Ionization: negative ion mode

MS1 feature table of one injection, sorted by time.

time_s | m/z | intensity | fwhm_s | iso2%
35 | 173.009 | 5.5e6 | 3 | -
35 | 85.029 | 4.8e6 | 3 | -
35 | 362.023 | 4.7e6 | 3 | -
35 | 211.001 | 4.4e6 | 3 | -
35 | 272.079 | 3.9e6 | 3 | -
35 | 286.105 | 3.8e6 | 3 | -
35 | 186.041 | 3.7e6 | 2 | -
35 | 187.072 | 3.5e6 | 11 | -
35 | 610.060 | 3.5e6 | 2 | -
35 | 218.067 | 3.4e6 | 4 | -
35 | 167.021 | 3.4e6 | 3 | -
35 | 650.066 | 3.2e6 | 3 | -
35 | 135.970 | 3.1e6 | 3 | -
35 | 419.131 | 3.1e6 | 3 | -
35 | 393.995 | 2.9e6 | 2 | -
35 | 406.184 | 2.8e6 | 3 | -
35 | 276.074 | 2.8e6 | 3 | -
35 | 460.206 | 2.8e6 | 3 | -
35 | 302.002 | 2.7e6 | 3 | -
35 | 431.143 | 2.6e6 | 2 | -
35 | 505.179 | 2.3e6 | 2 | -
35 | 300.121 | 2.2e6 | 3 | -
35 | 206.049 | 2.1e6 | 4 | -
35 | 383.060 | 2.1e6 | 2 | -
35 | 232.046 | 2.0e6 | 2 | -
35 | 202.018 | 2.0e6 | 2 | -
35 | 298.105 | 2.0e6 | 4 | -
35 | 241.981 | 1.9e6 | 2 | -
35 | 313.141 | 1.8e6 | 4 | -
35 | 98.948 | 1.7e6 | 5 | -
35 | 422.089 | 1.7e6 | 2 | -
35 | 181.017 | 1.6e6 | 2 | -
35 | 216.052 | 1.6e6 | 4 | -
35 | 82.029 | 1.5e6 | 3 | -
35 | 138.019 | 1.4e6 | 3 | -
35 | 368.060 | 1.4e6 | 2 | -
35 | 156.077 | 1.4e6 | 4 | -
35 | 209.013 | 1.3e6 | 6 | -
35 | 158.046 | 1.3e6 | 4 | -
35 | 267.019 | 1.3e6 | 3 | -
35 | 251.024 | 1.3e6 | 3 | -
35 | 673.093 | 1.3e6 | 3 | -
35 | 407.167 | 1.3e6 | 2 | -
35 | 521.211 | 1.3e6 | 3 | -
35 | 634.071 | 1.2e6 | 3 | -
35 | 432.175 | 1.2e6 | 4 | -
35 | 246.062 | 1.2e6 | 2 | -
35 | 343.126 | 1.2e6 | 6 | -
35 | 219.051 | 1.2e6 | 8 | -
35 | 358.126 | 1.2e6 | 2 | -
35 | 95.934 | 1.2e6 | 3 | -
35 | 418.006 | 1.1e6 | 2 | -
35 | 313.116 | 1.1e6 | 2 | -
35 | 499.180 | 1.1e6 | 3 | -
35 | 204.088 | 1.1e6 | 3 | -
35 | 314.100 | 9.3e5 | 3 | -
35 | 295.094 | 9.0e5 | 2 | -
35 | 238.084 | 8.9e5 | 2 | -
35 | 138.056 | 8.8e5 | 6 | -
35 | 214.072 | 8.4e5 | 4 | -
36 | 170.046 | 6.8e6 | 3 | -
36 | 257.115 | 6.1e6 | 3 | -
36 | 98.955 | 5.1e6 | 55 | -
36 | 129.032 | 4.5e6 | 3 | -
36 | 116.035 | 4.3e6 | 12 | -
36 | 288.121 | 4.1e6 | 3 | -
36 | 324.530 | 3.6e6 | 3 | -
36 | 513.125 | 3.5e6 | 3 | -
36 | 230.067 | 3.4e6 | 3 | -
36 | 127.051 | 2.8e6 | 4 | -
36 | 80.981 | 2.7e6 | 14 | -
36 | 311.038 | 2.4e6 | 3 | -
36 | 403.184 | 2.3e6 | 4 | -
36 | 649.082 | 2.1e6 | 2 | -
36 | 414.200 | 1.9e6 | 4 | -
36 | 159.029 | 1.9e6 | 3 | -
36 | 379.173 | 1.8e6 | 4 | -
36 | 302.137 | 1.7e6 | 7 | -
36 | 220.065 | 1.5e6 | 3 | -
36 | 331.163 | 1.3e6 | 5 | -
36 | 202.036 | 1.3e6 | 4 | -
36 | 611.044 | 1.3e6 | 8 | -
36 | 150.039 | 1.3e6 | 3 | -
36 | 330.095 | 1.2e6 | 2 | -
36 | 305.493 | 1.1e6 | 4 | -
36 | 112.040 | 1.1e6 | 4 | -
36 | 459.137 | 1.1e6 | 5 | -
36 | 373.210 | 9.2e5 | 10 | -
36 | 189.040 | 8.9e5 | 5 | -
36 | 349.162 | 8.4e5 | 4 | -
36 | 226.013 | 5.9e6 | 12 | -
36 | 231.135 | 5.7e6 | 3 | -
36 | 150.042 | 4.2e6 | 4 | -
36 | 230.115 | 4.1e6 | 6 | -
36 | 285.074 | 3.7e6 | 3 | -
36 | 306.084 | 1.5e6 | 6 | -
36 | 444.229 | 1.1e6 | 5 | -
36 | 240.049 | 1.1e6 | 12 | -
36 | 300.050 | 9.9e5 | 12 | -
36 | 240.099 | 9.4e5 | 4 | -
